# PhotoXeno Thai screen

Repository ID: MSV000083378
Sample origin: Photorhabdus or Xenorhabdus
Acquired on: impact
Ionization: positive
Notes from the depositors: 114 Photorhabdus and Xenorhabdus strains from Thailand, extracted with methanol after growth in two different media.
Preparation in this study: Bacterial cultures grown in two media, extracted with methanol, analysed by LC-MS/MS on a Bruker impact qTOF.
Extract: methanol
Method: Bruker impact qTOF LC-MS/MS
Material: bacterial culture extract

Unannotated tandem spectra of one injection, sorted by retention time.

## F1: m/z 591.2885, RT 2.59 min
<mass_to_charge>110.0698 185.0919 223.1547 235.0921 251.1502 332.1452 333.1483 376.1888 424.7175 460.2547 474.2505 517.7670 582.2856 591.2933</mass_to_charge>
<intensity>708 501 611 434 553 2252 406 256 671 255 371 307 271 10000</intensity>

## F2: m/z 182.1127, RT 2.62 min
<mass_to_charge>95.0709 106.0638 107.0706 108.0796 109.0829 110.0589 120.0798 121.0874 134.0957 136.1112 137.1149 164.1071 165.1101 179.1174</mass_to_charge>
<intensity>847 4126 895 10000 973 1725 8247 8516 1747 8711 941 5410 903 1671</intensity>

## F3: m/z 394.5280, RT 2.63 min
<mass_to_charge>102.0538 110.0708 130.0494 148.0600 197.1281 198.1312 223.1554 235.0918 251.1504 330.1765 376.1906 376.6902 382.8588 388.8634</mass_to_charge>
<intensity>930 602 858 1678 10000 1113 441 276 364 184 653 204 408 611</intensity>

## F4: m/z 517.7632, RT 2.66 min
<mass_to_charge>129.1011 187.1082 197.1283 215.1394 217.1179 230.1133 244.1281 259.0930 274.1389 300.1564 302.1341 320.1246 327.1166 516.2626</mass_to_charge>
<intensity>3008 3616 2571 5210 2993 2203 10000 2727 2161 2104 6270 2020 2627 2825</intensity>

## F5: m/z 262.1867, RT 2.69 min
<mass_to_charge>120.0802 134.0956 146.0959 162.0914 174.1274 177.1383 200.1427 202.1225 203.1539 216.1378 217.1338 217.1699 245.1645 246.1678</mass_to_charge>
<intensity>296 733 228 444 229 237 220 836 1052 194 363 383 10000 1559</intensity>

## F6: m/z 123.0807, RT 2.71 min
<mass_to_charge>95.0573 95.0713 96.0863 103.0532 104.0471 107.0589 108.0707 109.0714 109.0846 117.0589 118.0614 120.0670 121.0536 121.0906</mass_to_charge>
<intensity>4075 2964 3889 3147 5000 3889 10000 4814 3518 3889 4629 5000 5000 6665</intensity>

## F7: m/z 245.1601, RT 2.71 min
<mass_to_charge>103.0540 110.0699 120.0799 130.0642 131.0722 134.0958 144.0796 149.1064 156.0813 162.0914 202.1229 203.1529 206.0820 217.1333</mass_to_charge>
<intensity>3497 6074 10000 5330 2739 8002 2772 2788 3810 3466 6404 8118 3037 4737</intensity>

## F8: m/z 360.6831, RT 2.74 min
<mass_to_charge>110.0705 111.0741 112.0857 116.0697 128.0696 129.1017 139.0496 156.0760 176.1195 179.1174 211.1072 220.0878 226.1183 289.1596</mass_to_charge>
<intensity>10000 528 505 4888 787 4326 539 1080 665 1139 561 503 536 497</intensity>

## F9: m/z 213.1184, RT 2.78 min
<mass_to_charge>98.0589 106.0638 107.0477 118.0633 119.0487 130.0644 133.0512 134.0599 143.0723 144.0797 146.0592 173.0711 174.0785 187.0852</mass_to_charge>
<intensity>894 791 1742 1569 2576 836 2324 2856 1742 10000 993 5928 5518 891</intensity>

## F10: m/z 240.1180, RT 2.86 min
<mass_to_charge>95.0841 106.0648 108.0797 114.0901 120.0801 122.0960 123.0798 136.0748 140.0706 144.0439 148.1113 152.0701 168.1017 194.1176</mass_to_charge>
<intensity>2590 2588 4314 5703 1792 1526 2125 2986 1545 5596 1782 10000 4094 5972</intensity>

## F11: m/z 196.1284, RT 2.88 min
<mass_to_charge>106.0640 108.0797 120.0800 122.0592 132.0802 134.0955 136.1112 148.0751 148.1114 150.0907 151.0938 164.1069 165.1098 176.1066</mass_to_charge>
<intensity>897 1373 1055 1357 792 748 1917 900 1036 5547 714 10000 1224 2023</intensity>

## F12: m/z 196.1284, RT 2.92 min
<mass_to_charge>105.0688 106.0643 108.0796 120.0798 122.0593 134.0957 136.1113 148.0754 148.1114 150.0908 151.0938 164.1070 165.1104 176.1069</mass_to_charge>
<intensity>687 739 1410 1304 1231 724 1830 847 1137 5488 645 10000 1154 1844</intensity>

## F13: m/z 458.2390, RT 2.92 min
<mass_to_charge>129.1017 131.1172 169.1342 187.1440 203.1025 215.1389 216.1416 217.1179 218.1219 242.1501 245.1128 246.1160 338.1346 458.2437</mass_to_charge>
<intensity>443 395 491 373 3345 10000 1421 4604 481 389 3074 400 343 1626</intensity>

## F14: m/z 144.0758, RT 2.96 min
<mass_to_charge>96.0781 103.0545 104.0468 105.0403 107.0715 115.0534 116.0504 117.0537 118.0625 121.0869 128.0514 131.0716 132.0809 144.0797</mass_to_charge>
<intensity>3630 10000 2930 1847 1975 9233 7900 2166 2803 1910 4141 2166 2166 1847</intensity>

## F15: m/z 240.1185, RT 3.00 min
<mass_to_charge>95.0842 106.0639 108.0797 114.0905 124.0748 136.0750 140.0702 144.0435 148.1114 152.0700 154.0853 168.1018 180.0653 194.1173</mass_to_charge>
<intensity>3176 2214 4370 4346 2051 3066 1810 7373 2222 9707 2073 6299 2113 10000</intensity>

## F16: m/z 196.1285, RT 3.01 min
<mass_to_charge>105.0689 106.0642 108.0796 120.0800 122.0591 134.0954 136.0745 136.1115 148.0752 148.1112 150.0908 164.1070 165.1105 176.1068</mass_to_charge>
<intensity>758 778 1584 1201 1445 766 740 1887 1051 1152 5454 10000 1306 2257</intensity>

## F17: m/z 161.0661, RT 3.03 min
<mass_to_charge>106.0633 107.0712 108.0794 116.0486 117.0553 118.0644 120.0801 121.0887 122.0926 134.0957 135.0991 136.0751 136.1113 144.0440</mass_to_charge>
<intensity>2017 682 3914 4810 1497 10000 2573 877 638 3943 643 1058 5264 4614</intensity>

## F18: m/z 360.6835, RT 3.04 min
<mass_to_charge>110.0702 116.0697 117.0728 129.1014 156.0773 166.0613 176.1190 197.1279 226.1193 235.1185 251.1494 289.1578 303.1558 360.6876</mass_to_charge>
<intensity>7476 10000 509 3948 471 720 551 586 611 481 565 2722 790 7451</intensity>

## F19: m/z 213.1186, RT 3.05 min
<mass_to_charge>98.0588 107.0480 116.0481 119.0481 133.0517 134.0592 144.0801 146.0601 154.0725 173.0710 174.0787 175.0822 187.0871 211.1448</mass_to_charge>
<intensity>3179 1991 2299 5762 1694 4175 2362 2065 2744 8877 10000 1843 1886 2256</intensity>

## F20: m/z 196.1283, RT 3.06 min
<mass_to_charge>105.0687 108.0796 120.0800 122.0593 132.0800 134.0592 134.0959 136.1115 148.0750 148.1115 150.0908 164.1070 165.1097 176.1070</mass_to_charge>
<intensity>734 1417 1074 1267 815 797 742 2054 914 947 5684 10000 1154 1991</intensity>

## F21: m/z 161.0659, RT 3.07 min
<mass_to_charge>105.0429 106.0640 108.0799 116.0481 117.0555 118.0643 119.0682 120.0802 121.0861 134.0953 136.0746 136.1112 143.0720 144.0438</mass_to_charge>
<intensity>1494 3064 7900 6157 2174 10000 1854 3826 1005 7339 2344 6470 1345 6997</intensity>

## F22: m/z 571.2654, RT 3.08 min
<mass_to_charge>110.0704 120.0794 187.1073 188.1109 217.1332 240.0980 245.1275 258.1080 268.0925 286.1036 331.1611 367.1624 385.1707 428.2138</mass_to_charge>
<intensity>724 954 10000 1044 1255 599 1207 599 2102 2004 859 1406 1108 1437</intensity>

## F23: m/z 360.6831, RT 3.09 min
<mass_to_charge>110.0703 116.0696 117.0732 129.1015 134.0442 156.0760 176.1177 197.1288 226.1211 251.1494 253.1305 289.1574 303.1555 360.6875</mass_to_charge>
<intensity>6797 10000 458 4309 712 823 542 850 536 556 502 2078 753 6655</intensity>

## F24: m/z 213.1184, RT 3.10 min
<mass_to_charge>98.0581 106.0641 107.0484 116.0488 119.0479 120.0436 133.0515 134.0592 146.0587 173.0709 174.0782 175.0812 187.0864 211.1440</mass_to_charge>
<intensity>1245 2002 3340 1940 5957 2178 1798 4653 1765 9536 10000 1257 1836 1128</intensity>

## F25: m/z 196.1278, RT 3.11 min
<mass_to_charge>106.0644 108.0797 120.0801 122.0593 134.0595 134.0953 136.1112 148.0752 148.1114 150.0906 164.1070 165.1098 167.1543 176.1070</mass_to_charge>
<intensity>842 1532 1351 1285 823 775 1803 829 1121 5332 10000 1267 773 1896</intensity>

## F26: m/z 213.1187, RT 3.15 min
<mass_to_charge>98.0586 106.0641 107.0480 116.0489 119.0481 120.0437 132.0432 133.0513 134.0592 146.0589 173.0705 174.0784 175.0819 187.0863</mass_to_charge>
<intensity>1157 1261 2029 1100 4758 1306 805 1830 4316 1288 10000 9824 958 1556</intensity>

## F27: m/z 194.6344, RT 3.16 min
<mass_to_charge>105.0692 108.0798 120.0798 122.0591 136.1116 148.0750 148.1115 150.0906 151.0938 164.1069 165.1102 167.1544 176.1069 193.1333</mass_to_charge>
<intensity>279 381 277 380 743 301 540 4485 428 10000 1031 617 1531 1160</intensity>

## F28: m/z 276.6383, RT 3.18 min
<mass_to_charge>95.0585 110.0700 111.0737 128.0689 129.1009 164.1067 167.0803 169.1335 185.0911 191.0856 192.0932 202.0791 220.0884 227.1155</mass_to_charge>
<intensity>472 10000 605 602 427 715 558 454 676 821 1737 507 1639 523</intensity>

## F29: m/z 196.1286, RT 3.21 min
<mass_to_charge>106.0641 108.0796 120.0798 122.0593 132.0801 134.0958 136.1114 148.0751 148.1114 150.0906 164.1070 165.1100 167.1540 176.1069</mass_to_charge>
<intensity>873 1665 1219 1587 701 864 1848 823 1075 5542 10000 1187 864 1935</intensity>

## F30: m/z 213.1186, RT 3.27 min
<mass_to_charge>97.0629 98.0588 106.0635 108.0798 112.0750 114.0909 116.0703 120.0802 132.0439 138.1263 162.1153 164.1071 193.1337 211.1429</mass_to_charge>
<intensity>4031 5239 4570 7427 6191 6763 10000 5366 8857 4316 5874 3872 5239 7046</intensity>

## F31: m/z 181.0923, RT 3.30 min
<mass_to_charge>106.0633 112.1105 114.0896 120.0796 125.0700 134.0956 135.0919 136.0748 136.1113 138.0905 151.1222 153.1014 164.1066 179.1178</mass_to_charge>
<intensity>2046 1947 1837 2035 10000 1914 1672 2300 1453 2057 1606 1639 2167 2178</intensity>

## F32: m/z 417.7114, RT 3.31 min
<mass_to_charge>110.0710 112.0857 129.1011 150.0904 164.1070 174.0548 193.1332 194.1360 213.1227 214.1255 215.1310 216.1313 244.1296 245.1135</mass_to_charge>
<intensity>716 936 620 765 2332 909 10000 1327 363 457 386 437 804 500</intensity>

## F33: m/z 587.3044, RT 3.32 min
<mass_to_charge>112.0858 129.1018 187.1079 213.1226 215.1399 217.1181 244.1295 245.1130 344.1821 583.2393 584.2468 585.2979 585.3554 587.3089</mass_to_charge>
<intensity>1049 1536 1177 1042 3743 5488 2529 1556 1306 2043 1346 1644 2137 10000</intensity>

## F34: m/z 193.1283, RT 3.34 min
<mass_to_charge>105.0687 106.0640 108.0797 120.0799 122.0591 134.0957 136.0746 136.1114 148.0753 148.1115 150.0906 164.1070 165.1100 176.1072</mass_to_charge>
<intensity>819 784 1754 1129 1296 709 748 1833 795 957 5400 10000 1248 1809</intensity>

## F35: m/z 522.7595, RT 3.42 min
<mass_to_charge>131.1172 148.0597 185.0918 235.0925 242.1499 332.1449 333.1484 341.2183 351.1698 356.1873 391.7253 472.2394 513.7607 522.7642</mass_to_charge>
<intensity>811 1466 842 880 1221 5181 906 667 630 751 649 708 672 10000</intensity>

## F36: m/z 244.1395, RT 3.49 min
<mass_to_charge>110.0700 118.0641 120.0797 127.0858 130.0646 145.0753 155.0600 156.0660 157.0760 158.0820 199.1228 209.1071 226.1339 227.1364</mass_to_charge>
<intensity>614 4023 552 695 1731 520 1111 346 1935 512 889 829 10000 1260</intensity>

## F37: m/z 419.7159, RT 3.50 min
<mass_to_charge>102.0543 110.0701 129.1007 146.0261 150.0905 164.1077 165.1102 193.1334 194.1364 195.1489 196.1330 245.0964 415.7051 416.2048</mass_to_charge>
<intensity>731 1219 1388 1685 648 1810 638 10000 2438 1009 2554 1180 824 648</intensity>

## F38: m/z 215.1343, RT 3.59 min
<mass_to_charge>103.0515 105.0694 110.0701 112.0751 118.0649 120.0808 130.0853 134.0967 144.0442 164.1066 174.0370 188.1166 193.1335 211.1426</mass_to_charge>
<intensity>4980 6719 5181 7651 4534 5508 4736 5303 7451 6396 6519 9473 10000 6113</intensity>

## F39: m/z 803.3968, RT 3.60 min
<mass_to_charge>215.1388 244.1288 245.1314 299.2080 314.1710 419.7185 455.2158 504.2456 505.2495 559.3224 576.3016 576.8032 577.3047 577.8055</mass_to_charge>
<intensity>1285 3889 450 403 2240 477 522 1289 422 623 10000 6841 2321 618</intensity>

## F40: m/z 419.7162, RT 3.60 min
<mass_to_charge>102.0540 110.0699 129.1014 143.1177 150.0907 164.1076 193.1333 194.1366 195.1486 213.1223 215.1389 217.1176 244.1282 330.6779</mass_to_charge>
<intensity>616 823 1818 782 651 1802 10000 1104 1289 769 643 935 718 769</intensity>

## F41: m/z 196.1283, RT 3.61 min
<mass_to_charge>105.0687 106.0641 108.0797 120.0796 122.0593 136.0748 136.1113 140.0702 150.0908 150.1270 153.0779 154.0854 164.1070 176.1070</mass_to_charge>
<intensity>1388 1201 10000 1216 1744 2009 1473 2507 3862 1478 3235 4104 7549 1271</intensity>

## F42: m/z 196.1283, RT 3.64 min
<mass_to_charge>105.0688 106.0642 107.0840 108.0796 120.0800 122.0592 136.0749 136.1113 140.0700 150.0908 150.1269 153.0779 154.0855 164.1071</mass_to_charge>
<intensity>1290 1226 1255 10000 1232 1802 1803 1393 3252 3823 1862 3391 4131 7021</intensity>

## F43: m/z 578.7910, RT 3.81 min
<mass_to_charge>217.1249 245.1283 266.1245 314.1709 315.1731 331.1611 363.1778 419.7201 428.2143 429.2161 575.2818 576.2988 576.8029 578.7961</mass_to_charge>
<intensity>1350 3105 1172 8569 1569 2510 1362 2090 3789 1180 8291 10000 6880 1860</intensity>

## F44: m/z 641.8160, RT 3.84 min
<mass_to_charge>217.1180 244.1290 269.1066 314.1710 315.1743 327.1671 380.1710 380.6732 397.1656 471.2930 485.2413 521.2764 533.7643 641.8210</mass_to_charge>
<intensity>2798 2069 1475 8716 1231 564 1589 590 881 1650 1387 987 789 10000</intensity>

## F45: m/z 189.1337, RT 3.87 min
<mass_to_charge>105.0689 106.0641 108.0799 116.0485 120.0801 122.0586 134.0961 136.1110 144.0440 148.1112 150.0908 161.1072 164.1070 176.1067</mass_to_charge>
<intensity>912 815 936 801 2234 968 935 1553 1222 842 4463 1971 10000 1553</intensity>

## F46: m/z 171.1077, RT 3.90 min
<mass_to_charge>103.0535 104.0487 105.0450 105.0697 115.0527 117.0561 118.0638 128.0489 129.0455 130.0643 132.0437 133.0459 146.0589 169.0759</mass_to_charge>
<intensity>1879 5220 2375 1221 2510 3208 7705 7988 1638 6738 10000 1087 4873 3101</intensity>

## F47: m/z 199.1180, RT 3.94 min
<mass_to_charge>103.0530 104.0488 108.0797 117.0564 118.0642 130.0643 138.1266 145.0753 157.0756 158.0834 159.0876 171.0921 183.0915 184.0997</mass_to_charge>
<intensity>3993 1164 428 1445 3815 1753 399 847 10000 9020 1030 1186 492 579</intensity>

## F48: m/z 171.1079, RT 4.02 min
<mass_to_charge>103.0526 104.0475 117.0563 118.0650 119.0696 120.0796 128.0481 129.0485 130.0665 132.0434 144.0458 146.0584 146.0938 152.1068</mass_to_charge>
<intensity>800 2974 5000 4294 840 947 10000 2280 933 8105 773 1747 880 1267</intensity>

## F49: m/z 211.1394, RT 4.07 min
<mass_to_charge>98.0589 99.0665 131.0849 138.1270 148.1114 150.0901 154.0732 164.1070 165.1386 166.1223 176.1069 177.1103 193.1334 194.1364</mass_to_charge>
<intensity>500 519 312 238 1242 273 255 1158 719 954 2094 295 10000 1128</intensity>

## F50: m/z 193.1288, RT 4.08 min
<mass_to_charge>105.0685 106.0640 108.0799 120.0799 122.0595 134.0959 136.0753 136.1113 148.0754 148.1113 150.0907 164.1071 165.1097 176.1072</mass_to_charge>
<intensity>548 440 853 929 669 548 478 1469 474 734 3972 10000 1051 1324</intensity>

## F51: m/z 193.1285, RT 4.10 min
<mass_to_charge>105.0687 108.0796 120.0800 122.0592 134.0957 136.0751 136.1116 148.0753 148.1116 150.0908 151.1224 164.1070 165.1094 176.1068</mass_to_charge>
<intensity>517 900 793 602 587 557 1403 514 705 3557 398 10000 1176 1420</intensity>

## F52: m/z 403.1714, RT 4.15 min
<mass_to_charge>110.0707 116.0695 120.0794 128.0718 129.1015 130.0850 150.0910 164.1068 175.1193 183.1487 193.1334 194.1363 201.1236 211.1432</mass_to_charge>
<intensity>1224 486 693 338 1169 369 945 2673 379 338 10000 1405 360 531</intensity>

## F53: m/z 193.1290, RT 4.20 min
<mass_to_charge>105.0689 106.0641 108.0798 120.0799 121.0870 122.0591 134.0956 136.1113 148.0751 148.1114 150.0907 164.1069 165.1093 176.1068</mass_to_charge>
<intensity>544 580 732 1148 507 651 770 1379 545 725 3496 10000 1096 1418</intensity>

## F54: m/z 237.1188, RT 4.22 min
<mass_to_charge>110.0703 110.0955 120.0801 129.1017 137.0703 137.1069 148.0751 148.1112 164.0943 165.1021 176.1064 191.1184 193.1335 194.1372</mass_to_charge>
<intensity>1181 1877 1019 1526 939 3899 926 2003 1935 10000 3345 926 9370 1538</intensity>

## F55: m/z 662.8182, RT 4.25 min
<mass_to_charge>110.0703 116.0699 203.1024 217.1181 231.0977 244.1287 253.1296 314.1718 328.1286 415.2184 576.3025 605.2924 605.7916 662.8218</mass_to_charge>
<intensity>744 855 1913 679 699 542 545 825 1116 648 862 940 440 10000</intensity>

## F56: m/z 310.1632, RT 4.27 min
<mass_to_charge>101.1062 104.0516 106.0475 120.0798 129.1015 130.0853 147.1121 217.1334 226.1550 244.1652 245.1284 245.1482 245.1680 286.1656</mass_to_charge>
<intensity>393 8955 389 1299 1791 1106 2756 2446 1029 10000 1097 870 1199 582</intensity>

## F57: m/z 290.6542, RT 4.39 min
<mass_to_charge>110.0701 138.0908 142.0855 143.0890 156.1013 210.1147 211.1439 223.1315 227.1155 232.1362 244.1809 245.0949 269.1284 287.1392</mass_to_charge>
<intensity>4573 1111 10000 769 788 977 4385 670 1097 801 651 943 1882 958</intensity>

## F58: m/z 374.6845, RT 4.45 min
<mass_to_charge>102.0537 104.0518 129.1015 147.1122 167.0814 185.0919 215.0848 217.1334 226.1548 233.0953 244.1653 245.1287 245.1492 245.1674</mass_to_charge>
<intensity>1069 1180 1060 2112 7617 3687 996 2173 927 3213 10000 930 1164 1116</intensity>

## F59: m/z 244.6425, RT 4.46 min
<mass_to_charge>98.0595 103.0533 105.0314 120.0800 129.1008 130.0652 140.1058 144.0797 156.0813 172.1108 177.1020 188.0703 200.1067 219.1248</mass_to_charge>
<intensity>4744 4526 10000 6353 8613 5645 9976 6860 5474 6982 6401 4719 7422 6182</intensity>

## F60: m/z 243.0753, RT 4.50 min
<mass_to_charge>103.0531 105.0325 110.0700 115.0527 128.0687 129.0689 140.1052 144.0800 155.0604 160.1113 170.0953 172.1111 219.1263 239.1381</mass_to_charge>
<intensity>2751 10000 4697 3435 5103 2576 3877 2512 2386 2285 2311 3384 3181 4470</intensity>

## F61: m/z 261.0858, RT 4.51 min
<mass_to_charge>115.0696 120.0799 129.0691 134.0953 135.0902 162.1152 164.1076 177.1027 190.1099 191.1169 213.1377 219.1227 233.1283 259.1429</mass_to_charge>
<intensity>4692 3728 3523 6270 7764 4358 3713 5806 7778 9956 10000 6416 6870 3669</intensity>

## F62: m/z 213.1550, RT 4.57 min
<mass_to_charge>98.0598 115.0530 128.0614 129.0690 141.0690 156.0803 170.0954 173.1066 184.0754 184.1112 187.1224 193.1333 201.1376 211.1448</mass_to_charge>
<intensity>1780 4402 5195 10000 4561 7139 2131 1913 6270 7231 2178 3381 2343 3342</intensity>

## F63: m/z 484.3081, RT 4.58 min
<mass_to_charge>116.0696 127.0856 136.0749 155.0809 183.1492 185.1644 211.1439 215.1390 233.1283 261.1234 272.1606 279.1342 374.2073 376.1867</mass_to_charge>
<intensity>4297 2896 9307 3752 6401 1821 10000 6226 7593 5400 5664 4634 3386 2517</intensity>

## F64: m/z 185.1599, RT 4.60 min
<mass_to_charge>103.0402 104.0487 108.0801 109.0436 115.0529 116.0488 117.0556 118.0626 120.0794 131.0557 155.0600 168.0798 170.0966 179.0857</mass_to_charge>
<intensity>1827 2426 865 983 1549 1945 10000 897 801 1443 812 1058 844 1186</intensity>

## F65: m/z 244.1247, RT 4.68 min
<mass_to_charge>98.0590 103.0531 105.0696 120.0797 121.0831 125.0705 137.0701 148.0752 153.0654 154.0730 155.0757 172.1120 217.1335 229.1335</mass_to_charge>
<intensity>1561 1761 400 8623 750 420 640 455 1514 10000 617 1366 974 561</intensity>

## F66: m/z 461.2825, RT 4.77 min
<mass_to_charge>98.0585 110.0702 126.0546 169.1336 178.1333 183.1498 197.1282 223.1552 229.1540 251.1499 263.1389 264.1421 360.1919 361.1952</mass_to_charge>
<intensity>1903 9521 1420 5415 1589 1003 5020 4995 1548 4985 10000 1458 7568 2128</intensity>

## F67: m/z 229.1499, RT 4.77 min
<mass_to_charge>103.0537 105.0680 110.0698 118.0645 120.0801 121.0888 128.0614 129.0688 130.0672 135.0918 141.0685 156.0798 158.0956 216.1480</mass_to_charge>
<intensity>6089 4402 10000 3860 5220 3860 6250 6523 3750 3860 3967 6631 4021 4077</intensity>

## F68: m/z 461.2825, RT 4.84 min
<mass_to_charge>98.0589 110.0702 126.0542 157.0962 169.1333 197.1281 223.1552 229.1545 251.1503 263.1389 264.1422 360.1921 361.1946 459.2595</mass_to_charge>
<intensity>2155 2493 1971 718 5684 5747 1138 4353 1266 10000 1799 9653 2283 782</intensity>

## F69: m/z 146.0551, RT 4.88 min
<mass_to_charge>103.0527 105.0544 116.0477 117.0563 118.0641 119.0676 119.0842 128.0482 131.0486 146.0580</mass_to_charge>
<intensity>437 101 533 8091 10000 1169 193 151 111 271</intensity>

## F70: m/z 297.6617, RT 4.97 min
<mass_to_charge>95.0589 110.0704 116.0694 120.0802 122.0706 123.0730 133.0390 136.0868 144.0433 150.0653 170.1177 235.1544 236.1580 263.1497</mass_to_charge>
<intensity>4546 2932 4236 392 10000 693 471 502 372 644 418 3276 609 2434</intensity>

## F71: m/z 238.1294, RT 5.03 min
<mass_to_charge>103.0519 105.0687 120.0809 130.0634 157.0755 162.0909 188.1062 190.1191 196.0893 197.0940 203.1317 211.1235 218.1532 219.1591</mass_to_charge>
<intensity>2044 4977 2390 4481 2735 2356 3213 1763 2406 6823 1796 2208 10000 3312</intensity>

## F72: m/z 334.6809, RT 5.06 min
<mass_to_charge>110.0702 116.0698 141.1017 156.1013 167.0813 183.1480 184.1079 195.0773 201.1231 202.1273 212.1028 213.1056 229.1546 235.1187</mass_to_charge>
<intensity>1198 3669 1433 1901 1881 804 2252 863 10000 977 5576 784 5200 1753</intensity>

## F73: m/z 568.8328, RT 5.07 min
<mass_to_charge>129.1015 133.0601 213.0868 226.1184 228.1705 230.1133 231.1164 232.1181 329.1818 339.2024 454.2841 468.2450 469.2480 568.8370</mass_to_charge>
<intensity>467 275 513 401 271 10000 964 120 297 287 144 532 123 1100</intensity>

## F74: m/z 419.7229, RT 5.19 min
<mass_to_charge>116.0703 133.0601 155.0809 183.1489 213.0875 217.1344 229.1546 230.1136 231.1168 245.1287 252.1337 337.2235 365.2184 399.2026</mass_to_charge>
<intensity>739 685 1752 1405 1263 1708 634 10000 976 1267 887 2754 2123 817</intensity>

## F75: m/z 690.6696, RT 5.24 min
<mass_to_charge>120.0805 203.1031 215.1388 230.1126 244.1288 323.1715 331.1620 428.2133 429.2172 477.1974 485.2389 682.3516 688.3628 690.6752</mass_to_charge>
<intensity>1766 2539 4519 1733 1434 2952 2725 10000 2866 2228 2419 1781 1748 9077</intensity>

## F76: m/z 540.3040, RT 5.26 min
<mass_to_charge>155.1173 183.1127 200.1390 201.1421 215.1386 216.1417 228.1339 308.1964 316.1862 409.2429 417.7396 418.2407 426.7449 537.3024</mass_to_charge>
<intensity>427 468 5972 547 10000 1054 2546 563 917 334 1190 526 638 430</intensity>

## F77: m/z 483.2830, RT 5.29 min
<mass_to_charge>183.1492 211.1439 215.1390 216.1423 229.1540 308.1967 316.1870 367.2173 376.2206 417.7395 418.2399 474.2820 474.7816 483.2872</mass_to_charge>
<intensity>837 1241 10000 981 439 541 754 322 383 568 320 737 396 390</intensity>

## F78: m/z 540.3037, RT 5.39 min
<mass_to_charge>183.1129 200.1393 201.1236 201.1410 215.1388 216.1417 228.1338 308.1971 316.1863 417.7404 418.2403 426.7451 427.2503 537.3011</mass_to_charge>
<intensity>339 4297 844 409 10000 928 1941 631 941 1147 595 722 460 437</intensity>

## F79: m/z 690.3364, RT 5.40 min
<mass_to_charge>120.0796 229.1542 323.1721 331.1620 360.1920 428.2131 429.2171 440.2501 473.2755 474.2791 485.2413 686.3674 687.3765 690.3430</mass_to_charge>
<intensity>2020 8335 3079 2061 2971 10000 2231 2107 7881 2512 2284 3325 1799 9771</intensity>

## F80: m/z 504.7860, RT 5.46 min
<mass_to_charge>116.0698 130.0641 173.1281 184.0759 185.0787 188.0701 229.0971 229.1535 230.1105 231.1132 283.1436 328.1662 356.1607 503.2135</mass_to_charge>
<intensity>1301 407 399 3459 495 358 10000 692 1777 378 687 468 734 2090</intensity>

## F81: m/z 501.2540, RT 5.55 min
<mass_to_charge>116.0693 133.0601 155.0812 183.1489 184.0761 213.0866 229.0968 229.1539 230.1133 231.1164 233.1273 261.1233 337.2229 365.2183</mass_to_charge>
<intensity>674 495 373 384 385 1063 1060 271 10000 836 302 351 743 606</intensity>

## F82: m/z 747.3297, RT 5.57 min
<mass_to_charge>129.1016 147.1122 215.1385 226.1181 226.1543 229.1547 232.0634 244.1652 245.1681 340.1614 357.1107 453.2442 530.2961 747.3357</mass_to_charge>
<intensity>783 1445 3435 929 1185 2179 782 10000 1121 1058 2871 952 647 7510</intensity>

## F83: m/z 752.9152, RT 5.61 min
<mass_to_charge>215.1388 216.1419 226.1187 229.1548 316.1867 340.1617 453.2452 540.2764 635.3501 638.3494 653.3601 654.3632 689.4328 690.4351</mass_to_charge>
<intensity>10000 1069 1108 744 1222 1473 1956 558 1086 1060 6353 1995 1824 644</intensity>

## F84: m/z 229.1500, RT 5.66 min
<mass_to_charge>100.0748 115.0529 120.0802 125.0700 128.0613 129.0676 130.0649 149.1063 156.0814 173.1063 174.0913 181.0965 184.1099 186.1144</mass_to_charge>
<intensity>4756 5430 4879 4879 5183 10000 5917 4573 8968 4696 4025 4819 4452 8538</intensity>

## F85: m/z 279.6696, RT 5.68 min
<mass_to_charge>188.1427 192.0937 192.1246 203.0863 204.0935 205.1011 205.1333 220.0885 221.0921 222.1019 233.2016 235.1117 254.1531 261.1969</mass_to_charge>
<intensity>1864 2927 1581 1802 1181 1181 2620 10000 1642 1390 3142 1790 1273 1138</intensity>

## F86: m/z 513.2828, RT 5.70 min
<mass_to_charge>101.0697 120.0798 171.1490 199.1440 227.1025 245.1130 246.1161 292.1657 342.1812 414.2187 414.7203 427.2702 455.2649 472.2911</mass_to_charge>
<intensity>414 403 2622 1644 366 10000 1030 352 816 1481 622 338 1130 464</intensity>

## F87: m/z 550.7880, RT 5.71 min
<mass_to_charge>133.0603 136.0750 155.0811 183.1490 213.0870 217.1333 230.1133 231.1162 235.1441 245.1281 263.1390 337.2231 365.2181 419.7269</mass_to_charge>
<intensity>295 995 324 308 533 462 10000 926 1217 483 869 1257 1333 444</intensity>

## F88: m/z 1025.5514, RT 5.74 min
<mass_to_charge>245.1143 342.1811 455.2647 472.2915 555.3290 583.3231 584.3264 653.4009 781.4568 782.4597 827.4245 828.4273 829.4301 1025.5552</mass_to_charge>
<intensity>1125 1724 1974 687 679 4810 1564 745 3848 1621 10000 4636 1104 6431</intensity>

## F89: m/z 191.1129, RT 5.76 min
<mass_to_charge>106.0635 107.0593 108.0800 118.0639 120.0798 122.0949 135.0541 135.0911 136.1117 150.0908 163.0866 163.1235 164.0894 164.1063</mass_to_charge>
<intensity>454 897 788 645 376 265 275 1438 292 605 10000 230 1055 1423</intensity>

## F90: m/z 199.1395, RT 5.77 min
<mass_to_charge>98.0586 105.0316 107.0828 108.0802 124.1109 136.0755 140.0706 150.1281 154.0726 154.0876 167.1534 170.0966 172.1120 197.1270</mass_to_charge>
<intensity>9443 3542 3403 3611 5278 3682 4792 7363 10000 5488 3958 3264 3193 6807</intensity>

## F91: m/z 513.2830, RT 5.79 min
<mass_to_charge>101.0699 120.0801 171.1491 199.1440 227.1025 245.1131 246.1162 292.1657 342.1812 405.7075 414.2186 414.7199 455.2651 472.2915</mass_to_charge>
<intensity>317 289 2463 1753 367 10000 1046 331 621 280 2094 875 831 327</intensity>
